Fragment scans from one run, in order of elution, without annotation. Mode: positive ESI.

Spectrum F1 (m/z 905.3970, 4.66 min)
<peaks>
128.0609,"50"
141.0957,"56"
143.0808,"59"
145.0997,"50"
157.1031,"51"
161.0950,"132"
166.1074,"99"
172.1268,"53"
181.0483,"64"
187.1059,"61"
201.1295,"101"
211.1198,"64"
219.1413,"99"
273.1494,"54"
290.1809,"50"
293.1024,"68"
303.1888,"54"
341.1678,"53"
451.8795,"50"
453.2123,"59"
455.2996,"73"
469.2557,"50"
483.3100,"66"
509.2628,"48"
519.9811,"58"
593.3412,"59"
623.0388,"48"
707.6979,"48"
730.2840,"64"
787.2916,"58"
797.4692,"71"
806.7255,"53"
821.3220,"53"
825.2260,"56"
848.7598,"56"
905.4020,"999"
</peaks>

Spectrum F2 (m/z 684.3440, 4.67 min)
<peaks>
89.0652,"149"
119.0866,"64"
132.0970,"96"
133.0855,"342"
138.0705,"72"
145.0203,"76"
156.0822,"68"
171.0623,"78"
177.1109,"304"
193.0485,"233"
199.0983,"80"
209.0910,"66"
219.1226,"105"
221.1369,"141"
225.1670,"72"
235.0596,"977"
236.0624,"199"
273.1271,"70"
302.0962,"66"
317.6688,"74"
412.7551,"70"
415.2529,"780"
416.2596,"342"
437.2359,"92"
457.2836,"82"
554.0891,"78"
649.3145,"404"
650.3237,"149"
651.3131,"68"
652.0286,"92"
666.3346,"86"
670.8678,"82"
671.1808,"66"
671.2884,"999"
681.4299,"70"
684.3420,"643"
</peaks>

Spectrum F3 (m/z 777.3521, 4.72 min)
<peaks>
129.0768,"25"
133.0880,"79"
156.0770,"48"
195.1059,"29"
217.0447,"28"
235.0653,"49"
250.0338,"26"
335.1531,"28"
353.8373,"29"
363.2135,"26"
380.1971,"32"
437.2938,"26"
450.7990,"30"
473.5034,"26"
503.2996,"50"
504.3109,"91"
507.2719,"28"
525.2849,"31"
536.1229,"28"
573.8353,"30"
612.6343,"27"
616.8406,"35"
692.1815,"28"
727.0024,"34"
733.9459,"26"
738.3493,"32"
747.9791,"26"
751.0571,"26"
756.4758,"30"
759.3445,"999"
759.4365,"26"
760.3435,"388"
761.3422,"125"
773.4014,"74"
775.3679,"34"
777.3523,"572"
</peaks>

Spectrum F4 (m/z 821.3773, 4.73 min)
<peaks>
81.0363,"32"
81.0683,"31"
133.0855,"33"
160.1013,"45"
195.1048,"41"
228.8632,"34"
235.0587,"33"
315.1781,"34"
345.2081,"32"
353.2817,"35"
392.3137,"43"
465.1638,"34"
487.2813,"58"
507.2847,"35"
540.1933,"45"
547.2831,"58"
547.3235,"32"
548.3303,"118"
549.3329,"32"
567.2406,"32"
567.3397,"45"
577.3692,"51"
617.6971,"31"
649.9600,"45"
708.1954,"32"
726.4135,"36"
777.4605,"33"
782.3877,"54"
792.3188,"43"
792.9437,"31"
803.3719,"999"
804.3676,"465"
805.3741,"123"
806.3694,"40"
817.4041,"80"
821.3792,"670"
</peaks>

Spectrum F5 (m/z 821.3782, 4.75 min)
<peaks>
87.0464,"52"
109.0673,"53"
117.0719,"60"
124.0819,"43"
133.0869,"141"
171.0831,"48"
171.1196,"44"
173.0953,"85"
179.1064,"60"
193.0641,"48"
229.1656,"51"
235.0580,"100"
245.1605,"64"
247.1313,"53"
289.1374,"43"
337.2091,"43"
397.2395,"43"
420.8785,"44"
439.9224,"43"
539.3004,"122"
574.6088,"52"
591.3492,"60"
672.1671,"47"
675.0669,"51"
689.0102,"44"
764.4389,"43"
770.2368,"44"
783.3937,"59"
803.3708,"999"
804.3697,"460"
805.3721,"113"
813.4550,"45"
817.4435,"64"
818.4314,"98"
818.9742,"57"
821.3843,"302"
</peaks>

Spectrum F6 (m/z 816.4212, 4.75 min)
<peaks>
79.0529,"90"
89.0584,"127"
125.0617,"88"
133.0850,"108"
141.0898,"136"
145.0932,"67"
177.1102,"94"
203.1167,"94"
219.1330,"73"
235.0606,"267"
250.1585,"75"
253.1785,"75"
273.1483,"92"
355.8842,"75"
385.1494,"75"
460.0365,"69"
476.2923,"75"
491.7363,"69"
536.3032,"108"
547.3357,"240"
548.3267,"104"
603.2698,"102"
647.3894,"94"
710.7777,"83"
715.0591,"71"
749.1096,"100"
769.2759,"69"
781.3959,"73"
795.3138,"77"
796.3078,"69"
803.3601,"999"
804.3734,"115"
812.8986,"69"
812.9447,"69"
814.4837,"85"
816.4250,"586"
</peaks>

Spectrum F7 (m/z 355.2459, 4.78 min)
<peaks>
95.0904,"115"
135.0872,"86"
150.0638,"56"
161.1125,"73"
166.0749,"49"
177.0582,"73"
202.0432,"61"
288.9189,"47"
338.2828,"47"
343.0169,"71"
346.8914,"56"
348.7977,"49"
352.1412,"66"
353.2044,"42"
355.2412,"999"
</peaks>

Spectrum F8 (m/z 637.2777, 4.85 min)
<peaks>
83.0516,"35"
89.1070,"34"
109.1002,"48"
133.0802,"64"
149.1373,"35"
155.0096,"174"
163.1438,"35"
164.9196,"39"
177.1160,"44"
207.1032,"34"
208.1316,"34"
234.1563,"34"
241.0633,"43"
247.0603,"73"
266.0930,"40"
290.2171,"37"
304.8927,"43"
311.2591,"999"
312.2589,"77"
335.2318,"37"
364.2360,"37"
371.2074,"65"
429.1360,"39"
463.2025,"45"
474.0398,"43"
532.3088,"40"
568.6843,"44"
589.0398,"43"
607.3707,"39"
619.2557,"38"
619.2932,"44"
622.4050,"35"
628.7861,"39"
634.3769,"49"
635.4184,"68"
637.2784,"66"
</peaks>

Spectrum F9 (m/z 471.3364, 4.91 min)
<peaks>
89.0582,"37"
133.0844,"55"
171.1062,"24"
171.1383,"999"
172.1419,"121"
453.3045,"188"
454.3128,"79"
471.3370,"48"
</peaks>

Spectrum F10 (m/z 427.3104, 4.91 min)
<peaks>
83.0488,"22"
91.0569,"35"
97.0631,"31"
107.0873,"25"
109.0683,"37"
133.0661,"41"
135.1141,"33"
145.0659,"31"
147.0798,"23"
155.0843,"29"
167.0714,"32"
171.1366,"999"
172.1439,"117"
173.1465,"40"
184.1436,"23"
192.1217,"36"
214.8878,"22"
227.0934,"28"
228.1792,"22"
256.9801,"25"
259.1765,"25"
269.1353,"32"
290.9959,"41"
297.1360,"26"
303.2169,"104"
312.1877,"33"
331.2824,"29"
340.1611,"26"
369.3333,"32"
370.1353,"37"
378.9963,"26"
381.1924,"29"
409.2766,"166"
410.2882,"47"
425.2841,"23"
425.3356,"60"
</peaks>

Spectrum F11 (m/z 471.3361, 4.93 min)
<peaks>
89.0600,"21"
171.1372,"999"
172.1404,"66"
453.3037,"113"
454.3209,"44"
471.3378,"49"
</peaks>

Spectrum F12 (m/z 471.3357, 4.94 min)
<peaks>
88.0384,"36"
133.0861,"96"
137.0789,"22"
170.9539,"22"
171.1389,"999"
172.1405,"164"
205.1613,"23"
211.1707,"28"
255.1761,"22"
298.2821,"26"
303.2260,"22"
305.0367,"20"
352.0252,"26"
374.2667,"27"
409.2974,"27"
424.2571,"29"
427.1725,"25"
439.7027,"22"
453.3087,"208"
454.3065,"49"
455.3141,"22"
469.3389,"24"
471.3374,"63"
</peaks>

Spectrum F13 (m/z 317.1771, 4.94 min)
<peaks>
81.0691,"391"
106.1064,"195"
107.0847,"228"
117.9594,"413"
118.0635,"261"
119.0838,"217"
133.0639,"348"
134.0701,"576"
145.0695,"478"
147.0828,"413"
151.1113,"239"
173.0941,"271"
179.0655,"239"
223.0599,"293"
241.1753,"326"
254.0964,"195"
254.2479,"239"
256.2645,"532"
257.2710,"554"
261.1631,"206"
270.9816,"206"
279.1714,"217"
315.1834,"239"
317.1771,"999"
</peaks>

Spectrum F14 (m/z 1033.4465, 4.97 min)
<peaks>
143.0854,"33"
151.0722,"32"
172.1166,"29"
177.0953,"47"
181.1011,"32"
187.0588,"36"
187.1488,"37"
194.1162,"32"
219.1404,"47"
264.1538,"38"
271.1730,"29"
291.1548,"49"
299.1944,"52"
332.1931,"36"
333.2206,"31"
349.2049,"66"
359.0389,"34"
365.2264,"30"
386.1494,"35"
455.1533,"44"
458.2243,"31"
466.2609,"29"
501.2225,"46"
533.2271,"29"
548.8134,"32"
579.3416,"29"
584.2356,"30"
601.2583,"40"
660.4712,"36"
697.1882,"34"
813.1007,"30"
822.5109,"33"
847.5496,"36"
946.2076,"29"
963.3687,"34"
1033.4451,"999"
</peaks>

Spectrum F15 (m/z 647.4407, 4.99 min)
<peaks>
89.0593,"61"
127.1152,"28"
133.0855,"135"
171.1379,"999"
172.1408,"102"
177.1108,"43"
215.1660,"20"
303.2154,"50"
473.6876,"22"
507.2847,"41"
629.4080,"127"
630.4186,"63"
631.4122,"21"
644.0119,"32"
645.3379,"22"
647.4424,"232"
</peaks>

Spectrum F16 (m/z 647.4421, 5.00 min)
<peaks>
87.0450,"22"
89.0611,"41"
133.0860,"69"
171.1379,"999"
172.1423,"77"
177.1120,"44"
221.1468,"21"
233.0931,"21"
309.1825,"21"
321.0752,"31"
407.0615,"20"
507.2757,"34"
528.3151,"21"
578.2222,"21"
629.4164,"100"
630.4125,"64"
641.3596,"24"
644.0142,"48"
645.0156,"23"
645.3510,"27"
647.4423,"152"
</peaks>

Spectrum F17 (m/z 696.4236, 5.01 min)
<peaks>
101.0596,"29"
117.0913,"23"
133.0864,"27"
144.0793,"25"
157.0947,"25"
159.0841,"29"
171.0338,"30"
185.0919,"38"
238.1385,"49"
248.1132,"23"
264.1957,"24"
274.8196,"29"
281.1804,"29"
285.0731,"26"
312.2385,"34"
328.1646,"26"
330.0295,"24"
376.2104,"25"
409.1365,"26"
449.1502,"29"
455.3186,"30"
459.1562,"29"
523.1213,"26"
541.6273,"26"
543.9545,"39"
551.3055,"29"
553.4512,"25"
592.2498,"44"
607.1703,"25"
632.0212,"24"
675.2802,"34"
681.5060,"25"
693.3947,"24"
693.4755,"27"
694.4285,"33"
696.4254,"999"
</peaks>

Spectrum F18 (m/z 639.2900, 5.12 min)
<peaks>
81.0703,"46"
89.0592,"46"
125.1321,"45"
145.0639,"64"
152.1145,"54"
155.0092,"315"
173.0182,"101"
174.1289,"45"
183.0776,"46"
183.1452,"45"
183.1791,"48"
199.1727,"46"
241.1385,"45"
247.0596,"94"
248.0567,"54"
310.2414,"45"
311.2574,"409"
312.2465,"84"
313.2715,"999"
314.2894,"178"
335.2288,"54"
341.2092,"53"
343.1350,"73"
344.1243,"64"
424.1338,"43"
534.9233,"43"
579.3591,"56"
583.8217,"58"
619.2469,"53"
622.3007,"49"
628.3750,"53"
628.8734,"71"
636.3691,"45"
637.2416,"54"
637.3879,"58"
639.2888,"91"
</peaks>

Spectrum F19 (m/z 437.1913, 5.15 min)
<peaks>
87.0408,"53"
139.1094,"36"
177.1102,"45"
199.1092,"34"
200.9646,"39"
228.1249,"37"
233.0745,"45"
233.1082,"30"
241.1819,"33"
257.1540,"36"
277.0070,"33"
284.2509,"54"
325.0078,"42"
326.1678,"39"
351.0437,"47"
379.1726,"33"
391.1469,"184"
393.1344,"59"
396.2836,"39"
401.1561,"34"
406.1114,"31"
409.1484,"61"
411.0059,"34"
412.1200,"33"
413.1334,"45"
414.1656,"81"
417.3083,"61"
418.2200,"39"
419.2638,"40"
421.2226,"44"
430.1404,"95"
430.6768,"51"
434.1707,"37"
435.2253,"78"
435.2764,"87"
437.1965,"999"
</peaks>

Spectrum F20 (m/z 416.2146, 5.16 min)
<peaks>
91.0557,"24"
107.0857,"28"
119.0859,"999"
120.0889,"118"
129.0562,"26"
135.0798,"225"
136.0838,"24"
147.0656,"37"
282.1422,"24"
414.3396,"50"
416.2201,"24"
</peaks>

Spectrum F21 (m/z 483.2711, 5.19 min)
<peaks>
81.0697,"33"
85.1011,"28"
86.1058,"33"
93.0696,"27"
107.0865,"33"
119.0859,"31"
121.1006,"54"
136.1176,"32"
155.0063,"54"
159.1151,"33"
165.9788,"29"
173.0165,"47"
174.0890,"32"
216.1817,"33"
230.1265,"37"
235.1917,"38"
247.0570,"53"
259.1486,"32"
269.0824,"35"
277.9842,"36"
307.2074,"29"
309.2407,"50"
311.2576,"999"
312.2599,"276"
313.2638,"73"
391.2209,"32"
406.1760,"41"
425.1668,"33"
437.0064,"32"
447.2518,"29"
456.1099,"37"
459.1789,"35"
461.2052,"33"
465.2603,"40"
481.2011,"35"
481.2689,"59"
</peaks>

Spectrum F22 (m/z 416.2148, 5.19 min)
<peaks>
83.0521,"27"
103.0496,"29"
104.0661,"34"
116.0604,"20"
117.0724,"49"
119.0857,"999"
120.0893,"63"
121.0999,"20"
135.0792,"214"
142.0841,"25"
161.1311,"21"
253.2119,"22"
255.2092,"27"
282.1420,"27"
344.1697,"20"
348.0950,"21"
364.1982,"29"
383.1944,"20"
396.3286,"34"
414.3412,"121"
</peaks>

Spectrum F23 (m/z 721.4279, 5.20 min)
<peaks>
119.0828,"72"
131.0463,"83"
133.0882,"131"
177.1151,"122"
198.1234,"106"
234.0741,"100"
237.0712,"78"
325.1890,"83"
362.2229,"78"
371.2074,"78"
437.1901,"999"
438.1043,"81"
438.1986,"184"
438.2771,"92"
438.3315,"92"
439.1882,"109"
469.7750,"81"
513.7787,"122"
517.3438,"81"
523.3105,"92"
551.6461,"75"
574.0087,"128"
589.7220,"95"
610.9834,"136"
619.9073,"95"
622.3871,"100"
637.1437,"81"
649.6888,"109"
654.9185,"75"
669.3861,"120"
673.0331,"75"
673.2731,"97"
677.1652,"78"
678.0338,"95"
699.3239,"178"
707.4727,"92"
</peaks>

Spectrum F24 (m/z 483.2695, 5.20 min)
<peaks>
81.0708,"54"
97.1061,"42"
110.9110,"37"
123.1163,"27"
149.0959,"41"
153.1296,"29"
166.0875,"31"
167.1322,"27"
173.0153,"38"
209.1605,"32"
229.0428,"34"
245.2251,"33"
247.0570,"40"
249.1487,"27"
286.0775,"34"
293.1212,"27"
299.2228,"33"
305.1761,"27"
309.2451,"36"
310.2527,"46"
310.3528,"26"
311.2578,"999"
312.2611,"385"
313.2668,"34"
325.2134,"28"
409.3796,"35"
412.1729,"31"
421.3394,"38"
423.2368,"87"
437.9942,"29"
445.2694,"27"
447.2523,"102"
465.2532,"83"
465.8240,"46"
481.2758,"227"
481.3215,"38"
</peaks>

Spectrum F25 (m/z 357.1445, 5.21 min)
<peaks>
84.0450,"82"
119.0867,"82"
123.1213,"103"
135.0779,"89"
140.9789,"62"
175.1518,"106"
177.1661,"68"
207.0568,"137"
213.0303,"62"
295.2186,"72"
304.2061,"103"
315.1866,"58"
331.8955,"55"
334.1961,"75"
339.2322,"86"
341.1658,"72"
355.2222,"79"
355.2464,"79"
357.1455,"999"
</peaks>

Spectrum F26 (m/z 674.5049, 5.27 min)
<peaks>
95.0832,"113"
115.9615,"76"
117.0929,"225"
131.0669,"66"
155.1019,"89"
159.1399,"73"
175.1343,"246"
176.1390,"81"
187.1459,"97"
207.1859,"71"
234.1750,"92"
236.1794,"84"
268.2289,"81"
276.1542,"89"
291.2246,"191"
297.0482,"68"
314.1167,"68"
337.2078,"84"
355.8820,"97"
357.1461,"89"
357.2505,"94"
359.1531,"115"
387.2701,"73"
397.2054,"68"
407.2939,"94"
410.2423,"81"
421.2985,"129"
510.5078,"97"
528.6224,"100"
605.2212,"76"
640.9172,"81"
642.1279,"79"
657.4799,"147"
658.4890,"239"
670.3107,"68"
674.5095,"999"
</peaks>

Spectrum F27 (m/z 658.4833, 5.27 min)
<peaks>
77.0396,"48"
82.0743,"40"
83.0482,"40"
91.9390,"49"
99.0438,"40"
99.0793,"77"
109.0269,"40"
109.1015,"67"
115.0719,"62"
117.0909,"999"
118.0978,"40"
159.1324,"47"
175.1353,"698"
176.1347,"62"
179.1100,"41"
187.1443,"42"
233.1750,"293"
234.1753,"51"
237.1437,"49"
256.9574,"47"
291.2176,"308"
292.2222,"51"
293.2243,"56"
313.1397,"45"
316.3893,"56"
335.1600,"70"
349.2592,"90"
407.2699,"41"
411.0399,"42"
421.8935,"56"
557.0013,"49"
616.1801,"56"
635.9981,"45"
638.3182,"40"
655.3047,"49"
658.4770,"100"
</peaks>

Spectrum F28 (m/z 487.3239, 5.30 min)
<peaks>
83.0477,"57"
97.0991,"39"
123.1204,"39"
137.1302,"46"
201.1769,"52"
205.1365,"54"
212.9982,"39"
220.2060,"41"
221.0219,"46"
223.0991,"46"
247.0668,"57"
247.2037,"41"
251.1129,"60"
291.1213,"57"
292.0227,"39"
299.2599,"77"
312.2645,"41"
357.1447,"47"
357.1849,"54"
364.2159,"44"
375.2688,"52"
381.0991,"39"
401.1795,"49"
411.2010,"55"
419.1772,"212"
421.2673,"41"
426.1453,"73"
429.2097,"44"
437.1882,"124"
439.1602,"42"
442.1925,"82"
443.1777,"46"
444.1624,"103"
445.2847,"51"
464.1303,"44"
487.3255,"999"
</peaks>

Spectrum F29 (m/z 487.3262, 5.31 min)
<peaks>
100.0837,"57"
121.1004,"47"
124.0834,"74"
176.1476,"62"
185.0716,"44"
206.0363,"54"
254.1823,"47"
312.2568,"97"
332.6830,"44"
336.2137,"43"
365.1508,"46"
383.1015,"51"
383.1584,"61"
385.1751,"49"
393.2063,"75"
401.1729,"44"
404.2190,"54"
405.1642,"61"
411.2022,"84"
412.2123,"43"
417.1661,"47"
419.1712,"134"
426.1316,"97"
428.1833,"43"
437.2004,"77"
440.2183,"72"
442.1978,"87"
444.1310,"61"
446.4765,"46"
461.1908,"46"
462.2070,"52"
463.2167,"51"
468.1632,"46"
484.7911,"43"
485.1267,"61"
487.3285,"999"
</peaks>

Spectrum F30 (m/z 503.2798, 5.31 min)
<peaks>
173.1335,"96"
176.9460,"61"
176.9917,"96"
177.1604,"61"
194.9907,"60"
201.1616,"41"
232.1350,"47"
247.1680,"38"
251.1690,"41"
279.2094,"32"
292.9792,"38"
307.2018,"74"
313.2277,"78"
331.1682,"41"
336.2302,"60"
341.1766,"85"
351.1634,"58"
353.2056,"54"
358.1469,"43"
386.2260,"52"
399.1306,"45"
411.1860,"43"
419.1761,"81"
428.2213,"40"
440.1659,"41"
441.1522,"36"
444.2319,"61"
447.1644,"43"
450.6943,"34"
457.2790,"69"
459.1722,"76"
465.2444,"41"
483.1347,"52"
500.4014,"38"
501.3334,"63"
503.2843,"999"
</peaks>

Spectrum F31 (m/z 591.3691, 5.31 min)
<peaks>
75.0428,"122"
119.0848,"69"
121.0613,"73"
133.1008,"79"
148.1227,"162"
163.0347,"109"
165.0919,"86"
173.1312,"103"
175.1018,"79"
216.1806,"86"
218.0438,"69"
271.0954,"83"
271.1710,"73"
281.2393,"73"
285.2108,"73"
287.1517,"69"
298.1081,"73"
373.2374,"73"
397.1924,"106"
408.2575,"106"
418.9180,"76"
432.1792,"93"
438.2190,"69"
488.0553,"89"
514.0626,"112"
517.3579,"69"
523.1496,"116"
542.3456,"116"
545.3611,"106"
551.2773,"99"
553.1205,"79"
567.1359,"86"
572.1263,"109"
573.2588,"86"
589.3931,"69"
591.3682,"999"
</peaks>

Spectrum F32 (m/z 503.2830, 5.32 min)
<peaks>
89.0604,"57"
177.0175,"29"
194.9969,"41"
201.0341,"24"
221.0265,"29"
221.0682,"26"
228.9889,"26"
251.0947,"24"
263.0442,"27"
301.2306,"30"
308.2279,"27"
311.2586,"50"
312.2812,"27"
336.2185,"30"
387.1979,"26"
399.2295,"74"
401.0168,"26"
407.2551,"23"
415.2097,"26"
416.8707,"31"
427.2048,"32"
431.1837,"24"
437.1803,"25"
440.1611,"24"
442.2441,"23"
450.5043,"29"
451.3013,"24"
457.2836,"84"
458.1713,"27"
458.2729,"49"
459.1530,"25"
465.2477,"23"
500.2633,"22"
501.3155,"128"
501.3972,"23"
503.2823,"999"
</peaks>

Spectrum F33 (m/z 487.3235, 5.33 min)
<peaks>
131.0877,"59"
137.1371,"59"
141.0820,"75"
157.1227,"59"
163.1080,"55"
171.1188,"55"
175.0797,"50"
176.0812,"68"
176.9831,"73"
185.1337,"77"
240.9850,"68"
275.2067,"59"
285.1990,"71"
307.1920,"91"
312.2603,"118"
313.2066,"73"
336.2412,"75"
365.1437,"55"
367.2093,"55"
383.1474,"86"
395.1730,"55"
417.1578,"73"
419.1729,"282"
420.1699,"55"
420.2019,"77"
423.1808,"77"
426.1437,"52"
426.2003,"61"
428.1613,"57"
442.1920,"96"
443.1973,"116"
444.2015,"52"
445.1556,"59"
467.3260,"102"
480.8094,"68"
487.3241,"999"
</peaks>

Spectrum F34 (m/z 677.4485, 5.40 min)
<peaks>
89.0578,"52"
118.0850,"60"
133.0825,"66"
142.9375,"52"
147.0816,"54"
157.1240,"56"
160.0925,"58"
170.1060,"66"
173.0190,"66"
173.0998,"70"
175.1365,"52"
185.0956,"54"
199.1845,"80"
205.0396,"56"
208.1255,"66"
225.1105,"60"
279.2727,"58"
282.0809,"56"
307.1754,"56"
324.1774,"90"
349.1865,"74"
351.1791,"97"
353.1909,"68"
353.6924,"66"
379.9383,"70"
384.4275,"78"
395.2198,"64"
470.3859,"54"
533.6504,"54"
571.4225,"64"
585.2122,"70"
639.5908,"68"
645.3792,"54"
675.4688,"76"
675.8762,"58"
677.4431,"999"
</peaks>

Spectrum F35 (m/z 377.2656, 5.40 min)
<peaks>
84.0807,"56"
104.0705,"56"
125.1232,"51"
156.0907,"59"
169.1032,"90"
179.0369,"68"
193.1183,"53"
262.0837,"84"
268.1061,"65"
273.1331,"76"
295.2279,"56"
300.1791,"84"
314.1624,"82"
319.2342,"96"
329.1318,"51"
341.2498,"113"
343.2443,"68"
345.2138,"118"
357.2843,"56"
359.1860,"70"
360.1910,"56"
365.2596,"82"
375.2087,"62"
375.3356,"73"
377.2689,"999"
</peaks>

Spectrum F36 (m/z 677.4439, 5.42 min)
<peaks>
87.0440,"46"
97.0649,"43"
117.0922,"46"
131.0662,"67"
133.0906,"84"
195.0125,"61"
195.1026,"43"
214.1296,"61"
230.1414,"46"
241.1695,"51"
252.0571,"41"
290.9376,"51"
301.2106,"41"
335.1633,"116"
337.2425,"53"
351.1302,"61"
351.1640,"68"
367.2095,"44"
374.0290,"46"
374.1763,"46"
416.2388,"48"
504.2098,"46"
518.8330,"63"
521.1718,"44"
539.2349,"48"
545.2975,"53"
555.8348,"46"
603.9915,"43"
604.3635,"48"
607.0012,"60"
643.2032,"46"
665.3912,"53"
669.2984,"46"
674.0241,"65"
674.9332,"46"
677.4453,"999"
</peaks>

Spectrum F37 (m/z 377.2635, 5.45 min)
<peaks>
83.0073,"42"
99.0778,"92"
135.1155,"53"
147.0460,"53"
182.0569,"92"
183.0628,"87"
193.1930,"55"
211.0527,"47"
213.8490,"63"
217.0146,"84"
227.1937,"74"
243.1357,"74"
246.1339,"61"
256.1951,"82"
279.2289,"76"
295.1277,"42"
298.0266,"61"
319.1308,"61"
325.2584,"79"
327.9897,"61"
335.1710,"66"
337.1835,"66"
341.2500,"55"
342.2530,"74"
349.1064,"76"
353.0830,"74"
357.2010,"45"
357.3327,"63"
374.8394,"45"
375.1671,"84"
375.1957,"82"
377.2674,"999"
</peaks>

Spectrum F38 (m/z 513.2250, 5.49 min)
<peaks>
97.0701,"105"
112.0782,"63"
126.0914,"179"
133.0881,"63"
173.0216,"77"
180.1130,"74"
188.9259,"74"
189.1676,"63"
195.1242,"65"
203.0910,"77"
203.9862,"68"
217.1922,"60"
220.0936,"63"
226.0889,"88"
260.0341,"74"
273.1286,"80"
286.0979,"77"
298.1192,"94"
300.0869,"60"
304.1118,"77"
312.1189,"91"
339.2765,"74"
346.1261,"302"
377.1770,"63"
379.7017,"60"
388.1372,"999"
389.1391,"145"
391.2307,"85"
472.1492,"63"
472.2157,"157"
479.3217,"65"
488.2001,"74"
491.1761,"77"
501.8710,"94"
511.3079,"97"
513.2253,"543"
</peaks>

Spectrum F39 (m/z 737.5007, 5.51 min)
<peaks>
87.0419,"25"
89.0597,"68"
138.0220,"21"
149.0956,"25"
149.1314,"21"
151.0507,"24"
151.0982,"22"
198.1310,"30"
203.1435,"21"
265.1605,"23"
311.0712,"23"
315.1882,"21"
331.2207,"30"
369.1773,"23"
421.2549,"26"
423.2445,"26"
424.2206,"23"
426.2486,"21"
427.3003,"23"
449.3327,"23"
451.0268,"25"
452.2285,"21"
485.2027,"28"
526.8599,"22"
554.8002,"21"
597.2996,"23"
636.3082,"30"
679.4025,"21"
681.3170,"23"
695.3965,"25"
706.7449,"21"
731.8741,"23"
734.4112,"46"
734.5556,"32"
735.4097,"27"
737.5038,"999"
</peaks>

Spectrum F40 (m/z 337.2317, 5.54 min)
<peaks>
85.0716,"40"
108.0708,"56"
116.9785,"40"
134.0658,"36"
152.1412,"31"
171.0490,"28"
179.0662,"28"
195.1521,"26"
237.2447,"29"
278.2450,"35"
291.2313,"35"
296.1794,"25"
320.2272,"29"
334.1075,"32"
335.2200,"99"
335.3222,"42"
337.2350,"999"
</peaks>

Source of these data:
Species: Homo sapiens
Acquired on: maXis
Study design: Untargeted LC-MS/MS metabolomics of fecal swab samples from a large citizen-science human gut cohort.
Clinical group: unhealthy (not otherwise specified)
Material: feces
Extract: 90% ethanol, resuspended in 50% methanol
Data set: AmericanGut3K dataset
